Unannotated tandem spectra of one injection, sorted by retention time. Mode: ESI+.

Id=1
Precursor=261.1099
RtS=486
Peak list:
123.1126 / 11;
149.0936 / 12;
166.9763 / 18;
181.1511 / 7;
185.1162 / 13;
217.1384 / 13;
243.0815 / 12;
261.1124 / 100

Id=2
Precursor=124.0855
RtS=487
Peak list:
108.0540 / 1;
124.0867 / 100

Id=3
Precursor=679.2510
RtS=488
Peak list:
108.0829 / 7;
115.0748 / 7;
117.0907 / 13;
137.1046 / 9;
157.1213 / 11;
166.0913 / 7;
175.1341 / 7;
189.1653 / 7;
204.9077 / 10;
226.1075 / 7;
313.2738 / 11;
323.2311 / 7;
337.1051 / 59;
340.1362 / 8;
358.9093 / 8;
365.1351 / 100;
366.1406 / 24;
367.1353 / 8;
375.2968 / 7;
663.3513 / 7;
676.5453 / 8;
677.4976 / 8

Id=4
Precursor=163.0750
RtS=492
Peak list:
105.0340 / 100;
124.0857 / 41;
135.9663 / 47;
146.0535 / 42;
163.0732 / 94

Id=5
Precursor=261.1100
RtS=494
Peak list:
107.0848 / 17;
139.0383 / 6;
139.0641 / 14;
139.9234 / 6;
151.1075 / 11;
158.9328 / 12;
184.0957 / 18;
186.1289 / 10;
198.0905 / 14;
209.1261 / 15;
209.1491 / 6;
220.8771 / 16;
225.1697 / 20;
247.8775 / 9;
258.1116 / 17;
259.1154 / 17;
261.1097 / 100

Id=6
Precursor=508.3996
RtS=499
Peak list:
80.8931 / 63;
81.0687 / 54;
87.0249 / 71;
93.0852 / 57;
99.0425 / 49;
103.0386 / 77;
107.0846 / 67;
123.0465 / 50;
123.0796 / 90;
133.0974 / 54;
149.0607 / 52;
157.1220 / 100;
205.1212 / 56;
261.1612 / 57;
311.2945 / 82;
334.2973 / 50;
466.3690 / 65;
473.3950 / 49;
485.0132 / 54;
493.3753 / 79;
505.3293 / 60;
506.3838 / 84

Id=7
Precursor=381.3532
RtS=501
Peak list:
81.0809 / 30;
105.0724 / 26;
109.0688 / 22;
109.0978 / 19;
119.0888 / 20;
133.1003 / 24;
135.0152 / 19;
138.1397 / 26;
142.0880 / 22;
145.1043 / 18;
155.1490 / 25;
162.1315 / 23;
168.0362 / 18;
170.1169 / 21;
178.8788 / 20;
183.1121 / 19;
226.2060 / 22;
227.1997 / 20;
244.0121 / 19;
363.3069 / 19;
367.2740 / 22;
381.3541 / 100

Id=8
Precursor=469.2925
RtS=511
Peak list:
113.1293 / 11;
142.0904 / 10;
161.1283 / 10;
163.1355 / 10;
176.1404 / 12;
195.1335 / 17;
213.1488 / 15;
215.1483 / 10;
219.1790 / 11;
225.2385 / 13;
241.0373 / 11;
269.1398 / 10;
339.3192 / 10;
349.1737 / 10;
350.2926 / 10;
362.2158 / 13;
451.4129 / 11;
452.3834 / 13;
453.3542 / 10;
466.3715 / 11;
466.8138 / 11;
469.2942 / 100

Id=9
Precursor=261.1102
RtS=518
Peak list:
80.9466 / 10;
95.0845 / 10;
124.0849 / 11;
144.0804 / 10;
146.1205 / 10;
169.1226 / 14;
170.0857 / 12;
174.0385 / 12;
180.1864 / 8;
189.1294 / 12;
209.1561 / 19;
221.0898 / 14;
259.0801 / 7;
261.1118 / 100

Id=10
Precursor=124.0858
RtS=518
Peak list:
82.0287 / 3;
83.0563 / 5;
84.0685 / 4;
108.0373 / 4;
124.0858 / 100

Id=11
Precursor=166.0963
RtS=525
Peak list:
109.0399 / 27;
120.0748 / 17;
120.0922 / 16;
121.0286 / 10;
124.0844 / 77;
124.1162 / 18;
124.8681 / 6;
124.9992 / 4;
125.0703 / 19;
125.0893 / 19;
141.0381 / 17;
148.0880 / 10;
149.0768 / 8;
150.0687 / 16;
163.2144 / 14;
166.0974 / 100

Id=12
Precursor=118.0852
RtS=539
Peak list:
99.0642 / 14;
101.0566 / 20;
118.0841 / 100

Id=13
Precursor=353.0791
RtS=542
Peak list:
78.0525 / 19;
137.1347 / 25;
147.1124 / 28;
151.0955 / 18;
184.2182 / 36;
216.9218 / 39;
254.1417 / 20;
263.1245 / 7;
293.1998 / 25;
295.1876 / 16;
314.1681 / 24;
330.7436 / 17;
333.2028 / 21;
334.3031 / 21;
351.1116 / 24;
351.1772 / 35;
351.2137 / 100;
353.0759 / 37

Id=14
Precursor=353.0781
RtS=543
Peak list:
80.9468 / 16;
87.0398 / 39;
90.0607 / 35;
103.0790 / 41;
107.0645 / 19;
151.0761 / 21;
151.0981 / 35;
170.0705 / 25;
188.0925 / 8;
209.1035 / 20;
228.2048 / 25;
240.1341 / 32;
265.1405 / 21;
271.1689 / 21;
271.2016 / 23;
309.0837 / 46;
311.1701 / 33;
334.3059 / 45;
350.2259 / 25;
351.1224 / 70;
351.2136 / 100;
353.0751 / 73

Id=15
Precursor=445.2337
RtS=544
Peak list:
101.0667 / 15;
123.1194 / 16;
132.1002 / 35;
147.0763 / 15;
151.0712 / 18;
161.0905 / 15;
179.0705 / 31;
203.1277 / 15;
250.9482 / 14;
259.0423 / 14;
263.8700 / 14;
315.1010 / 18;
327.2032 / 14;
333.1135 / 19;
337.1114 / 14;
389.1564 / 29;
389.1942 / 14;
399.2384 / 14;
403.3758 / 17;
443.2528 / 21;
443.3355 / 61;
445.2336 / 100

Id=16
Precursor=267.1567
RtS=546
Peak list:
99.0443 / 20;
155.0598 / 37;
155.0895 / 47;
184.0735 / 43;
209.1203 / 42;
209.1462 / 67;
211.0478 / 54;
229.1573 / 21;
240.8488 / 27;
248.0246 / 12;
249.1480 / 60;
251.1225 / 45;
251.2784 / 16;
267.1585 / 100

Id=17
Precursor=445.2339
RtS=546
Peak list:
93.0659 / 16;
101.0745 / 14;
111.1118 / 15;
132.1014 / 24;
133.0865 / 17;
155.0672 / 14;
173.1324 / 18;
209.1261 / 14;
211.1720 / 17;
231.0298 / 15;
233.0919 / 26;
233.2164 / 14;
259.0286 / 21;
263.2466 / 14;
289.1190 / 15;
315.0934 / 36;
418.3551 / 17;
427.4340 / 14;
439.0393 / 14;
443.2922 / 22;
443.3348 / 94;
445.2324 / 100

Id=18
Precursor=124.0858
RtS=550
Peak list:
77.0826 / 3;
83.0564 / 3;
88.9680 / 2;
124.0861 / 100

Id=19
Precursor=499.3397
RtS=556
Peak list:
87.0436 / 10;
90.9761 / 7;
124.0874 / 7;
143.0673 / 8;
159.1613 / 10;
162.0508 / 9;
225.1612 / 7;
234.1833 / 11;
250.2560 / 7;
261.1133 / 7;
284.8263 / 7;
303.7357 / 7;
315.1275 / 8;
338.1305 / 8;
365.1399 / 11;
404.7785 / 7;
478.4823 / 8;
480.3974 / 8;
481.3956 / 7;
496.4492 / 7;
497.4108 / 15;
499.3405 / 100

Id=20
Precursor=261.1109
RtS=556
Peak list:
90.9761 / 11;
95.0847 / 11;
113.0575 / 14;
183.1205 / 5;
189.0835 / 12;
207.1386 / 13;
209.1582 / 8;
216.1731 / 10;
218.1357 / 8;
220.8687 / 9;
225.1433 / 15;
227.1731 / 18;
258.1377 / 4;
258.9496 / 4;
261.1125 / 100

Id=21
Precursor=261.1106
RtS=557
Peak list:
90.9781 / 24;
91.9629 / 19;
125.0236 / 13;
136.1543 / 16;
177.1181 / 20;
181.9201 / 24;
184.0956 / 15;
206.0792 / 19;
206.1134 / 15;
208.8306 / 21;
219.0910 / 18;
227.1617 / 16;
227.9168 / 21;
233.1896 / 12;
239.8047 / 13;
259.1512 / 14;
261.1122 / 100

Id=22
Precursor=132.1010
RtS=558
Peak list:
86.0966 / 49;
87.0937 / 9;
121.0198 / 11;
126.9558 / 3;
132.1022 / 100

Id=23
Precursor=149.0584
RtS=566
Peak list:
80.9448 / 17;
105.0348 / 33;
105.1021 / 10;
149.0587 / 100

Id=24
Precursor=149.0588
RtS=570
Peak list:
80.9449 / 8;
90.9741 / 5;
91.0519 / 7;
92.9049 / 5;
105.0296 / 10;
109.0792 / 7;
132.0521 / 8;
149.0612 / 100

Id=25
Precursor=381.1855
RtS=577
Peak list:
85.1216 / 33;
87.0584 / 100;
154.1136 / 35;
157.1093 / 32;
176.0953 / 30;
195.1544 / 52;
234.9895 / 31;
236.1764 / 37;
243.9858 / 39;
249.1950 / 56;
252.9214 / 25;
254.1052 / 46;
275.7712 / 30;
323.3578 / 36;
335.3607 / 55;
335.3862 / 48;
363.3784 / 36;
365.2698 / 32;
365.3534 / 30;
369.0982 / 13;
379.2244 / 53;
379.2927 / 32

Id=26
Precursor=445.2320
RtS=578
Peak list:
103.0690 / 13;
113.1294 / 13;
132.1001 / 15;
133.1051 / 13;
149.0598 / 13;
160.9015 / 12;
179.0716 / 12;
242.9238 / 19;
259.0330 / 20;
260.0415 / 15;
261.1101 / 12;
321.1406 / 17;
337.1152 / 11;
337.9880 / 12;
372.1691 / 15;
389.1667 / 13;
391.2558 / 13;
399.2386 / 16;
443.2553 / 14;
443.2993 / 17;
443.3348 / 88;
445.2352 / 100

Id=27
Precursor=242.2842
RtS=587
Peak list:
101.9440 / 5;
107.9611 / 5;
110.1116 / 2;
131.9518 / 1;
158.9658 / 5;
159.0861 / 5;
167.8743 / 7;
174.9397 / 4;
176.0679 / 4;
181.9496 / 6;
196.0233 / 2;
201.0818 / 6;
205.1215 / 5;
208.1475 / 5;
211.0513 / 6;
221.0697 / 5;
224.1280 / 4;
224.1780 / 3;
227.1252 / 4;
227.2421 / 6;
242.2853 / 100

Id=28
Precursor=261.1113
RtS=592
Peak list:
90.9734 / 9;
114.1551 / 1;
123.9457 / 7;
125.0792 / 9;
141.8727 / 9;
148.8488 / 4;
157.1041 / 10;
173.0779 / 13;
175.1106 / 9;
176.0694 / 12;
176.1116 / 12;
181.1220 / 4;
193.0180 / 11;
204.0609 / 9;
204.1223 / 11;
220.1161 / 7;
227.1611 / 13;
243.1625 / 8;
259.1640 / 7;
261.1125 / 100

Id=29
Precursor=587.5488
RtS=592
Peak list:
99.0742 / 6;
124.0874 / 8;
195.1337 / 8;
228.1089 / 7;
244.1585 / 8;
260.8949 / 7;
261.1422 / 7;
269.2444 / 7;
279.2281 / 7;
317.9710 / 6;
337.1007 / 12;
352.9171 / 7;
362.1924 / 11;
371.2302 / 8;
405.7430 / 7;
474.3157 / 30;
475.3110 / 17;
530.3774 / 8;
531.3758 / 7;
584.5134 / 7;
585.4424 / 8;
587.5488 / 100

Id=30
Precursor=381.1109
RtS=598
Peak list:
90.9743 / 31;
164.8667 / 33;
167.0023 / 29;
173.1504 / 37;
212.1414 / 33;
222.9238 / 38;
233.0804 / 34;
238.9160 / 40;
252.9677 / 27;
270.9007 / 27;
296.8604 / 31;
300.8466 / 29;
318.8898 / 30;
324.1614 / 33;
337.0824 / 27;
362.8862 / 27;
363.3105 / 31;
365.2910 / 27;
370.8321 / 27;
379.1077 / 28;
379.1995 / 34;
381.1111 / 100

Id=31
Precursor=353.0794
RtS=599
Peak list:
131.9701 / 10;
151.0933 / 14;
155.0256 / 12;
183.8799 / 13;
187.0907 / 14;
217.0129 / 12;
225.8150 / 10;
227.8058 / 11;
230.1407 / 17;
231.9196 / 10;
244.7926 / 11;
250.9605 / 14;
268.9576 / 12;
269.9594 / 10;
277.9376 / 10;
283.9314 / 11;
313.8868 / 11;
317.7656 / 10;
328.1624 / 12;
336.2910 / 10;
339.8032 / 10;
353.0807 / 100

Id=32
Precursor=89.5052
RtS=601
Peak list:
77.9982 / 6;
79.0302 / 3;
86.0060 / 4;
87.0027 / 100

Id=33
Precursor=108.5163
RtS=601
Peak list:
77.9985 / 8;
85.9509 / 6;
86.0045 / 14;
87.0025 / 100;
88.1150 / 5;
89.9381 / 4;
90.8889 / 3;
90.9473 / 6;
96.0069 / 34;
98.0129 / 17;
99.0104 / 6;
99.9486 / 5;
100.0142 / 6;
106.0303 / 6

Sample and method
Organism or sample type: Homo sapiens
Instrument: maXis
Preparation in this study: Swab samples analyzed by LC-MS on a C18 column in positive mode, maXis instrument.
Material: skin swab, head
Method: C18 column, positive mode, maXis
Study: Surferbiome London
Keywords: surferbiome, american gut
